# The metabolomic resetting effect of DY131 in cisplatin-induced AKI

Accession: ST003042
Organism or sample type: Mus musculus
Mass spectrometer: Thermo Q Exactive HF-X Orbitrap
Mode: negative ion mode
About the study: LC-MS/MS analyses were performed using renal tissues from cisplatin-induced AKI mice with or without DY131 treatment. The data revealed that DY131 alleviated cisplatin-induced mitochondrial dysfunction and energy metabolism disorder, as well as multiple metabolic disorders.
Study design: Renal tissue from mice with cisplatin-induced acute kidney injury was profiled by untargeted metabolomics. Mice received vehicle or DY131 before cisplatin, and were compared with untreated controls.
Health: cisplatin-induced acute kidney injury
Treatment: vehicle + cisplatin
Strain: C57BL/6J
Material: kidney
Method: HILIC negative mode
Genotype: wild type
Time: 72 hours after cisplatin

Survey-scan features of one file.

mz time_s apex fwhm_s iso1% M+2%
121.039 61 2.6e6 5 6 -
222.080 61 2.3e6 5 9 5
773.531 61 2.0e6 5 46 26
816.577 61 1.2e6 17 53 -
164.034 61 1.1e6 5 - -
771.514 61 9.2e5 4 - -
738.508 61 8.5e5 9 42 -
769.499 61 8.0e5 5 73 -
295.227 61 6.2e5 5 - -
220.064 61 5.5e5 8 - -
244.137 61 5.3e5 5 12 -
269.212 61 3.9e5 5 - -
181.061 61 3.8e5 5 - -
101.060 61 3.3e5 7 - -
309.170 61 3.0e5 5 - -
740.522 61 2.9e5 9 - -
747.519 62 5.2e6 5 45 15
745.500 62 1.0e6 5 - -
145.013 62 6.8e5 18 - -
818.591 62 5.2e5 16 44 13
271.227 62 3.9e5 5 - -
242.049 63 2.5e6 9 11 -
876.609 63 3.5e5 12 59 25
241.180 63 3.0e5 7 - -
209.066 64 5.8e5 5 - -
210.007 64 3.8e5 6 - -
259.012 64 2.9e5 5 - -
868.605 66 3.6e5 25 52 -
325.274 66 3.1e5 9 27 -
850.594 67 1.2e6 20 56 23
115.039 67 4.5e5 5 - -
124.970 67 3.6e5 19 - -
181.016 68 3.9e5 5 - -
207.050 69 5.7e5 7 - -
125.034 71 1.7e6 5 - -
208.064 71 9.8e5 14 - -
109.039 72 1.8e6 19 6 -
229.028 72 1.4e6 8 9 -
865.576 72 5.5e5 78 70 -
247.003 72 3.7e5 6 - -
244.046 73 3.0e6 6 10 -
115.075 73 1.4e6 7 - -
114.935 73 3.9e5 28 - -
101.023 73 3.1e5 18 - -
89.023 74 1.8e6 36 4 -
236.059 74 1.5e6 10 9 -
189.003 74 8.9e5 10 - -
140.985 74 5.9e5 14 - -
206.048 74 5.9e5 13 - -
161.008 74 3.3e5 13 - -
122.975 75 8.3e6 56 - -
117.018 75 1.5e6 14 5 -
147.029 75 4.9e5 6 - -
111.008 76 5.1e5 19 - -
202.050 76 4.7e5 20 16 -
287.007 77 2.9e6 6 9 4
151.050 77 1.2e6 6 - -
211.071 78 7.9e5 6 - -
115.039 78 3.7e5 15 - -
368.991 79 6.9e5 10 12 84
88.003 79 5.7e5 48 - -
127.039 80 6.2e5 19 - -
111.019 83 9.5e7 7 4 -
272.059 83 6.5e5 13 12 -
238.075 85 6.8e5 14 9 -
192.032 85 6.6e5 9 - -
258.044 90 4.7e5 14 - -
194.049 90 1.9e6 13 6 -
141.016 90 4.2e5 5 - -
142.013 92 8.0e5 14 - -
248.078 92 3.0e5 9 - -
356.103 93 3.2e5 11 - -
171.102 97 6.6e6 5 11 -
134.046 97 2.4e6 12 5 -
135.970 97 2.0e6 111 - -
241.082 97 1.4e6 9 12 -
206.012 97 1.1e6 14 - -
140.985 97 3.6e5 11 - -
111.019 98 8.8e6 9 5 -
101.023 98 8.1e5 14 - -
555.273 98 6.7e5 30 35 -
770.513 98 4.2e5 10 - -
303.232 98 3.5e5 5 - -
301.103 98 3.4e5 9 - -
129.018 99 5.0e6 8 6 -
766.538 99 3.1e6 10 49 -
764.523 99 2.8e6 10 45 -
173.008 99 2.4e6 8 6 -
112.987 99 2.0e6 16 - -
142.997 99 1.9e6 8 - -
149.046 99 1.8e6 6 6 -
738.508 99 1.8e6 10 46 -
722.512 99 1.7e6 9 42 19
233.029 99 1.7e6 8 8 -
788.521 99 1.6e6 10 58 -
99.007 99 1.5e6 8 - -
255.232 99 1.5e6 10 16 -
748.527 99 1.4e6 11 51 -
772.527 99 1.3e6 10 51 -
746.512 99 1.3e6 11 52 -
281.248 99 1.2e6 6 17 -
762.507 99 1.2e6 10 55 -
279.232 99 1.1e6 12 23 -
145.013 99 1.0e6 8 - -
774.543 99 6.3e5 9 47 -
750.541 99 6.1e5 10 47 -
283.264 99 6.1e5 10 - -
85.028 99 5.5e5 11 - -
786.506 99 5.0e5 10 58 -
175.983 99 4.9e5 29 - -
175.023 99 3.9e5 9 - -
327.232 99 3.4e5 12 - -
87.007 100 1.1e6 22 - -
131.034 100 3.9e5 17 - -
115.039 100 3.7e5 24 - -
192.032 101 8.3e5 9 - -
373.295 101 3.9e5 14 27 -
151.060 101 3.5e5 9 - -
509.289 101 3.5e5 42 29 -
157.086 103 3.9e6 6 9 -
187.133 103 4.2e5 14 - -
103.002 104 1.0e6 12 - -
75.007 104 3.7e5 12 - -
87.044 109 1.3e6 4 - -
227.067 114 1.2e6 8 10 -
282.992 114 4.5e5 17 13 -
287.088 114 3.5e5 8 15 -
133.049 117 6.1e5 20 - -
205.028 119 8.4e5 36 - -
121.028 126 1.3e6 15 8 -
94.980 127 1.3e6 12 - -
239.016 127 3.6e5 11 - -
208.027 131 6.9e6 11 7 5
124.006 132 1.4e6 10 - -
97.003 133 3.5e5 11 - -
140.009 135 1.1e6 10 - -
842.589 136 6.3e5 48 - -
841.578 136 4.0e5 100 - -
112.014 136 3.0e5 6 - -
137.985 137 3.8e6 14 - -
238.075 137 3.9e5 13 - -
183.015 137 3.2e5 14 - -
137.034 138 1.2e6 9 - -
87.007 139 1.8e7 14 4 -
188.019 139 3.9e5 23 - -
190.035 139 7.8e5 38 - -
102.018 139 6.6e5 39 - -
204.069 141 5.3e5 20 - -
844.608 142 5.4e5 42 - -
131.070 144 4.5e6 16 6 -
816.577 144 1.9e6 30 50 -
818.591 144 9.1e5 30 47 -
177.039 144 6.1e5 13 - -
99.007 146 1.9e6 14 - -
210.043 148 4.2e6 10 7 -
265.086 148 3.5e5 13 14 -
792.577 150 7.1e5 20 47 13
180.999 151 5.1e5 50 - -
159.029 154 3.6e5 38 - -
202.071 154 3.5e5 5 - -
147.065 155 3.4e5 14 - -
154.025 157 5.7e5 7 - -
197.031 158 1.8e7 7 6 1
300.039 158 2.3e6 13 - -
209.066 158 1.2e6 10 - -
165.004 158 7.4e5 7 - -
113.023 158 5.7e5 7 - -
149.044 159 2.0e6 9 7 -
114.935 159 3.1e5 64 - -
124.990 160 1.3e8 6 2 5
94.980 160 4.0e6 7 - -
79.956 160 1.5e6 7 - -
106.980 160 1.2e6 6 - -
124.606 161 4.5e5 6 - -
765.503 161 3.0e5 11 - -
874.594 162 5.2e5 5 68 -
206.971 163 3.4e5 6 - -
772.528 164 2.8e6 6 47 -
555.273 164 2.2e6 10 30 8
244.975 165 1.6e6 13 11 5
876.609 165 1.2e6 7 51 24
770.512 165 8.5e5 7 66 -
93.033 165 4.2e5 12 - -
531.271 165 3.4e5 10 - -
748.527 166 2.1e6 9 49 -
750.541 166 1.2e6 5 42 -
892.606 166 8.5e5 6 55 26
890.590 166 5.9e5 6 63 -
824.581 166 4.7e5 6 41 -
746.512 167 2.5e6 5 49 -
888.576 167 5.1e5 4 45 -
228.160 167 3.1e5 10 24 -
117.055 167 1.6e7 12 6 -
850.594 167 4.8e6 5 52 17
722.512 167 3.8e6 4 45 15
868.605 167 1.6e6 6 50 15
509.289 167 1.3e6 10 24 -
864.572 168 4.8e6 5 53 -
826.594 168 6.3e5 5 41 21
206.048 168 3.4e5 11 - -
